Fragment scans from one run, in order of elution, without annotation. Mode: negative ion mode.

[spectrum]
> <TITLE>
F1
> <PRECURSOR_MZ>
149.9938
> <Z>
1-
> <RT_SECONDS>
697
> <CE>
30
106.0038, 1000 | 65.9973, 885 | 121.9811, 816 | 149.9936, 556 | 108.0191, 288 | 65.0132, 251 | 109.0032, 246 | 90.0086, 199
83.0240, 135

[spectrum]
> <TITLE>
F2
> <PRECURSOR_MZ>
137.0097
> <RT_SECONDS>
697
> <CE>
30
66.0086, 1000 | 137.0096, 989 | 109.0036, 887 | 109.9984, 880 | 65.9972, 780 | 77.9643, 732 | 99.9249, 284 | 79.9561, 199
65.0133, 189 | 95.9749, 125

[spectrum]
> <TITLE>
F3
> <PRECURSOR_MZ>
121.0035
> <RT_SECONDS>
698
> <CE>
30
65.9974, 1000 | 61.9871, 269 | 121.0041, 144 | 70.9257, 48 | 57.9093, 45 | 60.0516, 42

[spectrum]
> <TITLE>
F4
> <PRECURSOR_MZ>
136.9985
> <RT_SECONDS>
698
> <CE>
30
109.9987, 1000 | 109.0033, 850 | 65.9974, 818 | 77.9642, 480 | 66.0084, 470 | 70.9925, 390 | 95.9750, 159 | 79.9560, 114
65.0133, 99 | 50.0139, 78

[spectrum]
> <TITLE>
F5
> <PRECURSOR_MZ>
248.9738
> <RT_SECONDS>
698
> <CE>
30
248.9744, 1000 | 165.0532, 77 | 107.8600, 48 | 147.1266, 45 | 112.9117, 42 | 50.8983, 33

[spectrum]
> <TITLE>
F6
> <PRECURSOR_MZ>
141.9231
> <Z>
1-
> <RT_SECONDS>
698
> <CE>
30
99.9248, 1000 | 109.9330, 178 | 141.9231, 74 | 100.9248, 68

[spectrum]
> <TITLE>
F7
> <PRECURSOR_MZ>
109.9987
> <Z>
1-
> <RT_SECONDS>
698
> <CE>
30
109.9987, 1000 | 99.9248, 90 | 65.9973, 45 | 64.0055, 12

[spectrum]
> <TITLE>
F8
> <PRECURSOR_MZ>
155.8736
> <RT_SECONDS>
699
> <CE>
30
57.9745, 1000 | 155.8737, 813 | 80.9640, 391 | 77.0055, 260 | 85.0033, 168 | 93.0007, 70 | 123.9340, 52 | 96.9592, 48
108.9897, 45

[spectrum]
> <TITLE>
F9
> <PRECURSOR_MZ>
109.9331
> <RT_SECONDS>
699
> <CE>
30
99.9249, 1000 | 65.9972, 680 | 66.0086, 236 | 109.9328, 137 | 66.9527, 94 | 64.0055, 88

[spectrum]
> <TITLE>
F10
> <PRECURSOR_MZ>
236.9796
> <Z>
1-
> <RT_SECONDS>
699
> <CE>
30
236.9798, 1000 | 165.0423, 107 | 108.9902, 89 | 165.1004, 88 | 108.8952, 67 | 52.0650, 52

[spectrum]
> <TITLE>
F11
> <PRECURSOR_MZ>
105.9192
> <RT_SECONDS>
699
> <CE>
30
105.9193, 1000 | 65.0134, 244 | 88.0688, 22 | 101.8927, 21 | 66.0409, 18

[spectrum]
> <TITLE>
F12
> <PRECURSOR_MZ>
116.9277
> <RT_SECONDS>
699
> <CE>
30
66.0085, 1000 | 116.9277, 667 | 99.9248, 164 | 90.0087, 138

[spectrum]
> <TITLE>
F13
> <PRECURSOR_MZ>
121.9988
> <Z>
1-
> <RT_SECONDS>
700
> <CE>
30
61.9871, 1000 | 96.0194, 741 | 121.9989, 338 | 79.9562, 325 | 64.0056, 171 | 56.9681, 116

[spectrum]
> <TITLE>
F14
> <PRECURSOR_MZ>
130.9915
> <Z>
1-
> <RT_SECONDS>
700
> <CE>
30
61.9872, 1000 | 65.9974, 60

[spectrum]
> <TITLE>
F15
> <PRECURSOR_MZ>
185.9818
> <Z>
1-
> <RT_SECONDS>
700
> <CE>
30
90.0087, 1000 | 118.0153, 348 | 66.0086, 302 | 165.0269, 96 | 91.0119, 62 | 185.9825, 60 | 155.0990, 47 | 123.8307, 40
91.0055, 40

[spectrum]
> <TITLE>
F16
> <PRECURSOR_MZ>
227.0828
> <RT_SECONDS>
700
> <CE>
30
227.0831, 1000 | 61.9870, 89 | 165.0259, 68 | 158.1340, 56 | 165.0383, 53 | 116.8399, 51 | 164.9857, 50 | 61.0755, 40

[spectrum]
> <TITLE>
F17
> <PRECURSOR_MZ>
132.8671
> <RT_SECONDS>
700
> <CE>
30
132.8671, 1000 | 68.9946, 513 | 77.0134, 269 | 65.9972, 263 | 112.9847, 260 | 90.0087, 235 | 115.9198, 226 | 106.0036, 99
63.9914, 55 | 104.9786, 51

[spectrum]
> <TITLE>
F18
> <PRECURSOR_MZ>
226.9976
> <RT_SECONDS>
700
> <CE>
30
226.9981, 1000 | 165.0286, 159 | 61.9872, 139 | 217.2417, 104 | 212.9323, 98 | 141.0678, 86 | 165.0817, 81 | 148.0272, 74
136.1469, 72 | 159.9668, 71

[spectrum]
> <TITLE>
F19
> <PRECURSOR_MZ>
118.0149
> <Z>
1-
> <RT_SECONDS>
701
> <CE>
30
66.0086, 1000 | 118.0152, 652

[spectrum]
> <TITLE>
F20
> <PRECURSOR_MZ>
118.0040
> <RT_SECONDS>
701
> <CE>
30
66.0086, 1000 | 118.0040, 203

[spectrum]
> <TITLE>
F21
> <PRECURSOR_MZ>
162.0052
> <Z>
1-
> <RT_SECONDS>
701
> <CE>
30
118.0151, 1000 | 66.0086, 671 | 115.9199, 346 | 61.9871, 84 | 118.9916, 53

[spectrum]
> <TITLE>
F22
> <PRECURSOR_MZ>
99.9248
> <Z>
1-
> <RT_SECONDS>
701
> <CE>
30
99.9248, 1000 | 98.9479, 19

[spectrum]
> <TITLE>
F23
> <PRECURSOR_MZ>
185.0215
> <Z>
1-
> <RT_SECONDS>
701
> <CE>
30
90.0087, 1000 | 185.0221, 180 | 66.0086, 77 | 118.0153, 74

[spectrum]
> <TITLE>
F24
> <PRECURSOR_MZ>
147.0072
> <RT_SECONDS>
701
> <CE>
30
61.9872, 1000

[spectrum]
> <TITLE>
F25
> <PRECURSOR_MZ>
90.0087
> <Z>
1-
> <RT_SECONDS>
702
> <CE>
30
90.0087, 1000 | 88.0315, 5

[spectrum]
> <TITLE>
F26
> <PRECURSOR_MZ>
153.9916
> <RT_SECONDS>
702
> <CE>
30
87.9994, 1000 | 153.9916, 555 | 127.0252, 109 | 85.0032, 92

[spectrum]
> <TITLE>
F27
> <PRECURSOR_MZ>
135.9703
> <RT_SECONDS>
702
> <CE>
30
135.9703, 1000 | 66.0085, 242 | 87.9994, 218 | 65.0134, 202 | 80.9641, 193 | 93.0194, 139 | 65.9971, 113 | 109.0033, 98
109.9986, 94 | 105.9595, 40

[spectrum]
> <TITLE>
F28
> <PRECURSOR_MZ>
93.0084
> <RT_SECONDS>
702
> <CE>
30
65.9974, 1000 | 93.0084, 695 | 65.0133, 329

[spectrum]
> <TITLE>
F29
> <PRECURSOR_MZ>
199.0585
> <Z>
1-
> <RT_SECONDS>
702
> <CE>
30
61.9872, 1000 | 118.0041, 123 | 165.0624, 83

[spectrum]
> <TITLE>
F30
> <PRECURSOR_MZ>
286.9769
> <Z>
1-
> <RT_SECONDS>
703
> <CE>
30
286.9776, 1000 | 165.0641, 205 | 165.1125, 93 | 70.9567, 92 | 108.9902, 87 | 129.9699, 78

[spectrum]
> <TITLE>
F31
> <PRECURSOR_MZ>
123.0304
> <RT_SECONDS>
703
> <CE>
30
96.0192, 1000 | 65.9973, 590 | 79.9564, 337 | 94.9796, 111 | 64.0055, 94 | 79.9801, 86 | 69.0437, 70

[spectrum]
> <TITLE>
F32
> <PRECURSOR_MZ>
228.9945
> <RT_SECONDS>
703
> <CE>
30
112.9846, 1000 | 68.9945, 458 | 165.0625, 374 | 165.1174, 261 | 113.1331, 222

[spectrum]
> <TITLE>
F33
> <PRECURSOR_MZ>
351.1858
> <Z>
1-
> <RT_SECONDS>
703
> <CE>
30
96.9592, 1000 | 351.1862, 492 | 165.0622, 126 | 271.2297, 102 | 165.1097, 74 | 52.0129, 53

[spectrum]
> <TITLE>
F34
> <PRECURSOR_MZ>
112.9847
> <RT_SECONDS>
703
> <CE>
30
68.9946, 1000

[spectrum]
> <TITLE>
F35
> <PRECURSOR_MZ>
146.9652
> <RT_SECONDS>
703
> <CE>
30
61.9872, 1000

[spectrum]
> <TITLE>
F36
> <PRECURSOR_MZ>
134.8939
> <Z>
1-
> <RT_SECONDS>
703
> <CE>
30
134.8940, 1000 | 99.9249, 32 | 65.0132, 20 | 80.9640, 8 | 83.0240, 8 | 87.9993, 8 | 66.0087, 5

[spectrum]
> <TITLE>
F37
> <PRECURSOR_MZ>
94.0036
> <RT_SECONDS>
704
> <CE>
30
94.0037, 1000 | 66.0086, 254 | 67.0006, 81 | 65.9976, 78 | 79.9560, 59

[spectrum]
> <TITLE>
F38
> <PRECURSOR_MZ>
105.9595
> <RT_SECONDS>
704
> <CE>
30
105.9596, 1000 | 65.0132, 117 | 90.0086, 15 | 70.0389, 15 | 62.9608, 13

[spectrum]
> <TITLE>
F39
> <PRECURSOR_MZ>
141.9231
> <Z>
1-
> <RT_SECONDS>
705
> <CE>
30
99.9248, 1000 | 109.9331, 167 | 100.9249, 67 | 141.9234, 53

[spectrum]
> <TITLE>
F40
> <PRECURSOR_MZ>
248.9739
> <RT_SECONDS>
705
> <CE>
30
248.9742, 1000 | 165.0547, 102 | 165.1041, 57 | 95.0643, 51 | 59.9555, 41

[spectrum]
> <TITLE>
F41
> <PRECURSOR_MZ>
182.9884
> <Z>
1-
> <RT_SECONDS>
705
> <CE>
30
112.9847, 1000 | 68.9946, 582

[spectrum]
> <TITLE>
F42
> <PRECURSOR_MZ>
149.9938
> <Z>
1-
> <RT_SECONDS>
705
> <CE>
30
106.0037, 1000 | 109.0036, 972 | 108.0195, 562 | 65.0134, 547 | 149.9931, 532 | 83.0240, 486 | 65.9974, 484 | 147.9800, 228
56.0086, 188

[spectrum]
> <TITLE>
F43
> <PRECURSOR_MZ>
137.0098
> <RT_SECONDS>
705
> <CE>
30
109.0032, 1000 | 65.9971, 819 | 109.9985, 793 | 77.9642, 690 | 66.0084, 684 | 99.9246, 661 | 137.0098, 622 | 79.9560, 302
95.9750, 281 | 65.0132, 178

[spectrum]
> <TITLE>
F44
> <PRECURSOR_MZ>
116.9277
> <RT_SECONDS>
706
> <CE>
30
116.9277, 1000 | 66.0086, 736 | 99.9248, 240 | 90.0087, 106

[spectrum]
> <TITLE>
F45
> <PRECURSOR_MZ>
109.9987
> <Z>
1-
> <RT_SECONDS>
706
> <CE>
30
109.9987, 1000 | 99.9246, 67 | 65.9973, 24 | 80.9638, 11 | 66.0084, 10 | 77.0915, 9 | 68.0627, 9

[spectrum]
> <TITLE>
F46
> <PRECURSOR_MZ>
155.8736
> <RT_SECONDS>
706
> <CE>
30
57.9745, 1000 | 155.8737, 848 | 80.9640, 332 | 77.0056, 274 | 85.0033, 194 | 93.0002, 61 | 113.9256, 56 | 108.9897, 54
79.9563, 43

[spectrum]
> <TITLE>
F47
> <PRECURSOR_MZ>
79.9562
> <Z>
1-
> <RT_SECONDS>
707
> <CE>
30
79.9563, 1000 | 61.9873, 5

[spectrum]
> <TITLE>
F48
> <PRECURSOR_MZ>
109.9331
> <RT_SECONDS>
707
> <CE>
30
99.9248, 1000 | 65.9972, 303 | 66.0084, 221 | 63.0040, 114

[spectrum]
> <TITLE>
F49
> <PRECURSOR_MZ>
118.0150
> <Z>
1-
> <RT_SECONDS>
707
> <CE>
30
66.0086, 1000 | 118.0152, 661

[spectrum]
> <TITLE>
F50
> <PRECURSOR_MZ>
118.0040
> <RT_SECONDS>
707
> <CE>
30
66.0086, 1000 | 118.0041, 156

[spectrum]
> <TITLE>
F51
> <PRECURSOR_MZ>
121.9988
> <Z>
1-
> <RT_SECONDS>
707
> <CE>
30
61.9871, 1000 | 96.0191, 757 | 121.9988, 222 | 79.9561, 127

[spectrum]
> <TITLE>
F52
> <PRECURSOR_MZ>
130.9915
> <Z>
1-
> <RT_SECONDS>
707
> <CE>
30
61.9872, 1000

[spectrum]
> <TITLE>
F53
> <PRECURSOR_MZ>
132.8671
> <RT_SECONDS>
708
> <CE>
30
132.8672, 1000 | 68.9946, 574 | 115.9199, 470 | 112.9845, 231 | 106.0034, 82 | 90.0088, 78 | 115.0025, 63 | 77.0132, 51
65.9974, 47 | 59.0755, 31

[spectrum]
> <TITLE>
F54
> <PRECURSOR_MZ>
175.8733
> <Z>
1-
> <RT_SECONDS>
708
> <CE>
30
95.9158, 1000

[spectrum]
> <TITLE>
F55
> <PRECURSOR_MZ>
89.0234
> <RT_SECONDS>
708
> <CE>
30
89.0235, 1000 | 75.6159, 67 | 85.9726, 61 | 59.7657, 57 | 73.4001, 54

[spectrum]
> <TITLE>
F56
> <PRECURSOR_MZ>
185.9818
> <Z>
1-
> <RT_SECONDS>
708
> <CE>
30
90.0087, 1000 | 118.0153, 306 | 66.0086, 98 | 165.0505, 83 | 185.9820, 78 | 161.1523, 71 | 165.1082, 64

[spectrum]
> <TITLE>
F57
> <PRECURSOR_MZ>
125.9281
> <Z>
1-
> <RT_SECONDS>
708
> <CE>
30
125.9281, 1000 | 96.9590, 11 | 94.9798, 10 | 117.0306, 8 | 52.0761, 6

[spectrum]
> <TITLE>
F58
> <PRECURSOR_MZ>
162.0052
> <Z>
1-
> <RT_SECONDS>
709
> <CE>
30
118.0151, 1000 | 115.9199, 794 | 66.0086, 623 | 61.9871, 72 | 116.9197, 64 | 118.9915, 55

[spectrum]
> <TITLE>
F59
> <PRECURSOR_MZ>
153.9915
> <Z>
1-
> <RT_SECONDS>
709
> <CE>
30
87.9994, 1000 | 153.9917, 664 | 127.0254, 269 | 85.0033, 212 | 96.9590, 69

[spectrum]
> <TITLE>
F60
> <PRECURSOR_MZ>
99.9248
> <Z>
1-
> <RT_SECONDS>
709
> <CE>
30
99.9249, 1000 | 67.0518, 7 | 97.1198, 6

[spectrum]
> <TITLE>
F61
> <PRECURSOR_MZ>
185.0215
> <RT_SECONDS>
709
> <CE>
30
90.0087, 1000 | 185.0216, 239

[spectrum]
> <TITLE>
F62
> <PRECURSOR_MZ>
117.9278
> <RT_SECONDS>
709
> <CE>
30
66.0086, 1000 | 117.9278, 113

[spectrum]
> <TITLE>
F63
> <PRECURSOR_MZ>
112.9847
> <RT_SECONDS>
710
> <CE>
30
68.9946, 1000

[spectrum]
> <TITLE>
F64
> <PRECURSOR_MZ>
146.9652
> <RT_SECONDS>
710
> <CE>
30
61.9872, 1000

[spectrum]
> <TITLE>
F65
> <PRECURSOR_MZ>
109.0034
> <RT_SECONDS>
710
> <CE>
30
109.0036, 1000 | 99.9251, 386 | 66.0087, 210 | 71.9665, 172

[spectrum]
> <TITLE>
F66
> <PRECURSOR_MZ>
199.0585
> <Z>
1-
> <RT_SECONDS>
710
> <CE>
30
61.9872, 1000 | 118.0040, 43

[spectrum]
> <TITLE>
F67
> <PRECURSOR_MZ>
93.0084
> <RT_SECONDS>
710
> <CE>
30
65.9974, 1000 | 93.0084, 593 | 65.0133, 287

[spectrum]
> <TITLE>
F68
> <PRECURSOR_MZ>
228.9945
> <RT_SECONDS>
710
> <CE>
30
112.9847, 1000 | 165.0543, 442 | 165.0669, 289 | 87.0082, 224 | 81.9225, 211 | 69.0546, 185

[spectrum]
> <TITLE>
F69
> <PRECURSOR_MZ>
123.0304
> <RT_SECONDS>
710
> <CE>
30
96.0193, 1000 | 65.9973, 293 | 79.9562, 266 | 64.0053, 57 | 57.9955, 52

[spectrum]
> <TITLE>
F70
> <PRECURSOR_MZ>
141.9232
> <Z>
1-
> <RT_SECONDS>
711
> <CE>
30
99.9248, 1000 | 109.9331, 137 | 141.9230, 63 | 100.9250, 62

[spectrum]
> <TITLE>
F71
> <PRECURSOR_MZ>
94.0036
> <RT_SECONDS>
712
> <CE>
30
94.0038, 1000 | 66.0086, 466 | 79.9562, 193 | 65.9973, 101 | 54.0400, 83 | 70.0362, 79

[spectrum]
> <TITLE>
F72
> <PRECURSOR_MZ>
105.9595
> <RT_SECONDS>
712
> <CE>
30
105.9595, 1000 | 65.0133, 87 | 64.8780, 17 | 51.5373, 16 | 72.7341, 15 | 75.6127, 15 | 58.8858, 13

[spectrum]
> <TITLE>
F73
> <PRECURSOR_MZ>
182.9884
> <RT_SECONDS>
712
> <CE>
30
112.9847, 1000 | 68.9946, 575

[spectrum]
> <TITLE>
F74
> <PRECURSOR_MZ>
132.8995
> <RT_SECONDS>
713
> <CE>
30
132.8996, 1000 | 68.9946, 668 | 115.9200, 502 | 112.9850, 245 | 90.0087, 152 | 106.0035, 46 | 106.0403, 36

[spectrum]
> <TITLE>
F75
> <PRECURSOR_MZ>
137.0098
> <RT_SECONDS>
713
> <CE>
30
109.9984, 1000 | 99.9247, 967 | 65.9971, 934 | 66.0083, 792 | 77.9644, 775 | 137.0094, 774 | 109.0035, 321 | 79.9561, 286
111.9364, 203 | 80.9641, 200

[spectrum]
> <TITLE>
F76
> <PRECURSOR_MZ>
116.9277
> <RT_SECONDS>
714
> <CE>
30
116.9277, 1000 | 99.9249, 284 | 66.0086, 210 | 100.9250, 30 | 90.0086, 27

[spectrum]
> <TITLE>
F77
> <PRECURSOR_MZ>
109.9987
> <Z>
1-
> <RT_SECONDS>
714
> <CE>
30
109.9987, 1000 | 99.9251, 76 | 66.0085, 30 | 65.9973, 26 | 50.9170, 11

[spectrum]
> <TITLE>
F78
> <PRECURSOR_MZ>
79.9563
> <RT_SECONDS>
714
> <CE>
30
79.9563, 1000

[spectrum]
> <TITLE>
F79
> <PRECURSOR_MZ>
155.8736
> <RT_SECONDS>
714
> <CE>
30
57.9745, 1000 | 155.8738, 809 | 80.9641, 384 | 85.0033, 323 | 77.0056, 281 | 113.9257, 171 | 93.0008, 70 | 66.0087, 52
108.9896, 44 | 129.0895, 42

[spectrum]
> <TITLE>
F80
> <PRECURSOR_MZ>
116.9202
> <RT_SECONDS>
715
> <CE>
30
99.9249, 1000 | 66.0086, 778 | 90.0087, 177 | 100.9249, 86

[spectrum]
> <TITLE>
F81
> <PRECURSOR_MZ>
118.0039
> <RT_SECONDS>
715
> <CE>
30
66.0086, 1000 | 118.0040, 183 | 100.9249, 49

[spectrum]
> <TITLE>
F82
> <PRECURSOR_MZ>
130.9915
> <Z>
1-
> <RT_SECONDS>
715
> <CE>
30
61.9872, 1000

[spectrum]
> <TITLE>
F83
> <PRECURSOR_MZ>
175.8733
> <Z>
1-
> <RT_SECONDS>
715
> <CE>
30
95.9158, 1000

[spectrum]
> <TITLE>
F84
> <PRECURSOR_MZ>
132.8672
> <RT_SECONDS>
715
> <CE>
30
132.8671, 1000 | 68.9946, 717 | 115.9198, 499 | 112.9849, 327 | 90.0086, 61 | 106.0037, 45 | 106.0403, 41 | 122.0686, 32
76.0480, 30

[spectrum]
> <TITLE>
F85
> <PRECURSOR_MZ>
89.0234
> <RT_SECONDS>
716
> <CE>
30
89.0234, 1000 | 77.7725, 59 | 85.5809, 49

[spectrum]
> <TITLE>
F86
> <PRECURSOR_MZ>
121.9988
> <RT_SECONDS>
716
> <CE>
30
96.0195, 1000 | 61.9871, 864 | 79.9562, 178 | 121.9997, 154 | 102.0989, 119 | 94.9796, 115 | 106.0700, 114

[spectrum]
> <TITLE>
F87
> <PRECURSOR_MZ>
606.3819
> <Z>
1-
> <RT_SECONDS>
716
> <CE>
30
61.9872, 1000

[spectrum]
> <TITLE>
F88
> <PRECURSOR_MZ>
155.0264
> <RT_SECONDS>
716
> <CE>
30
57.9745, 1000 | 155.0264, 763 | 85.0034, 382 | 96.9592, 298 | 80.9641, 79 | 112.9365, 69 | 75.0075, 53 | 66.0085, 52
82.0286, 47 | 71.9730, 44

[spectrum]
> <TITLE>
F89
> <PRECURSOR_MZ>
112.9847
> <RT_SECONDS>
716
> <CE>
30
68.9946, 1000

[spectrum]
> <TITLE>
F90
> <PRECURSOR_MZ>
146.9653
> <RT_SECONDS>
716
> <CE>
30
61.9872, 1000

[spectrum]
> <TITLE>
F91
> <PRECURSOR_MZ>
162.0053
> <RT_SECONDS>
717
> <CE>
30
115.9199, 1000 | 118.0151, 631 | 66.0086, 443 | 61.9871, 104 | 116.9200, 88 | 118.9920, 61

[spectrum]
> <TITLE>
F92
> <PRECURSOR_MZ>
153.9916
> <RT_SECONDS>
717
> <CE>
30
87.9994, 1000 | 153.9918, 782 | 127.0253, 592 | 85.0032, 365 | 96.9593, 136

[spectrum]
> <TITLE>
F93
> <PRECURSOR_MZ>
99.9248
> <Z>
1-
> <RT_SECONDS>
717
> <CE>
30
99.9248, 1000 | 79.5398, 11 | 64.3611, 11 | 52.3423, 11 | 59.3256, 10

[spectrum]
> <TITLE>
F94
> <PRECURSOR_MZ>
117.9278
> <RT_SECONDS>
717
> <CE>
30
66.0086, 1000 | 117.9279, 218

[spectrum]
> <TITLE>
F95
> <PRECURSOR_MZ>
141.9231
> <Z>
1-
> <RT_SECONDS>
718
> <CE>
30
99.9249, 1000 | 109.9330, 141 | 141.9234, 73 | 100.9250, 66

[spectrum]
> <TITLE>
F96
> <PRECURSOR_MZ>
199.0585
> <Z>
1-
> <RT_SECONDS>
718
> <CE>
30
61.9872, 1000

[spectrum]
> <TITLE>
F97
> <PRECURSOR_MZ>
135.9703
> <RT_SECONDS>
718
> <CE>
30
135.9704, 1000 | 109.9413, 501 | 66.0086, 295 | 80.9640, 253 | 93.0195, 247 | 65.0132, 200 | 87.9993, 182 | 99.9244, 112
109.0033, 47 | 79.9562, 44

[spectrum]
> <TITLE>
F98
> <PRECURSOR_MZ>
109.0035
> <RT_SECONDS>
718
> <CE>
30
109.0035, 1000 | 65.0133, 768 | 99.9249, 735 | 81.9922, 617 | 65.0862, 410 | 73.9337, 322

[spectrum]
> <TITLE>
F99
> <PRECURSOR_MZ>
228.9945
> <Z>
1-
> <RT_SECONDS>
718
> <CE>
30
112.9849, 1000 | 68.9946, 196 | 80.9639, 159 | 151.8684, 155 | 165.0714, 142 | 165.1179, 130 | 66.0365, 125

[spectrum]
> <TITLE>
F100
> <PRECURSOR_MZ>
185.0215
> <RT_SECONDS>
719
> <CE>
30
90.0087, 1000 | 185.0222, 183 | 165.0653, 64 | 157.0260, 42

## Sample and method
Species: Homo sapiens
Mass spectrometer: Thermo Q Exactive Orbitrap
Run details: time: 24 h; material: cultured cells; method: negative mode, reversed phase; strain: T24 bladder cancer cell line; chromatography: Reversed phase; Acquity UPLC HSS T3 (150 x 2.1mm,1.8um); sample source: T24 cells
Title: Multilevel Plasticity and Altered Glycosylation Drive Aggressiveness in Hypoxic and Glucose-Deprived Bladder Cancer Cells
